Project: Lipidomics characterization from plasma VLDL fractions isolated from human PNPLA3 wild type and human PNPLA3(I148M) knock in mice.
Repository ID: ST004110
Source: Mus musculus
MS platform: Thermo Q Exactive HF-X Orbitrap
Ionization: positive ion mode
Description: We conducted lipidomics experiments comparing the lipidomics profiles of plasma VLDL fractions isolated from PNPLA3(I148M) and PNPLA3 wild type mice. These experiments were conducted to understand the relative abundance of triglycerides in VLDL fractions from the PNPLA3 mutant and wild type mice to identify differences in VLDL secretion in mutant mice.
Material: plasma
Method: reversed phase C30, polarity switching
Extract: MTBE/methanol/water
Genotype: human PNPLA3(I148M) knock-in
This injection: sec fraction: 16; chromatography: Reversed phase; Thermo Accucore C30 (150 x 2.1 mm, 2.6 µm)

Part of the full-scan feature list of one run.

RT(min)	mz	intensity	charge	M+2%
21.68	933.7878	8.0e5	1	-
21.70	850.7867	3.6e7	1	18
21.70	855.7424	3.1e6	1	18
21.70	921.8228	2.5e6	1	17
21.74	908.7750	2.0e6	-	-
21.74	895.8090	5.7e5	1	-
21.74	374.3028	5.6e5	-	-
21.74	376.3185	5.4e5	-	-
21.74	714.6192	4.9e5	-	-
21.76	824.7709	8.4e6	1	18
21.76	954.8487	1.4e6	1	26
21.76	829.7260	9.1e5	1	-
21.87	890.8179	2.0e6	1	24
21.90	864.8021	1.8e6	1	18
21.90	708.6099	1.7e6	-	-
21.92	944.8647	1.2e6	1	26
21.96	916.8333	9.9e5	1	-
21.96	860.8074	6.0e5	1	-
21.96	952.8342	5.6e5	1	-
21.98	838.7866	9.3e5	1	19
21.98	690.6189	5.1e5	1	-
21.99	369.3514	7.4e5	1	-
22.01	834.7921	9.2e5	1	-
22.02	954.8488	9.5e5	1	-
22.05	975.8705	9.6e5	-	-
22.07	904.8336	1.3e7	1	21
22.07	909.7888	1.3e6	1	20
22.08	956.8648	3.1e6	1	24
22.10	976.8743	6.7e5	1	-
22.11	928.8335	9.4e5	1	-
22.13	878.8181	1.3e7	1	19
22.13	883.7731	1.3e6	1	23
22.13	949.8553	9.1e5	1	26
22.14	930.8492	4.5e6	1	22
22.17	910.8282	7.4e5	1	34
22.20	852.8024	4.4e6	1	21
22.20	857.7582	4.9e5	1	40
22.29	918.8493	5.4e5	1	-
22.33	892.8335	1.1e6	1	18
22.33	310.2351	6.2e5	-	-
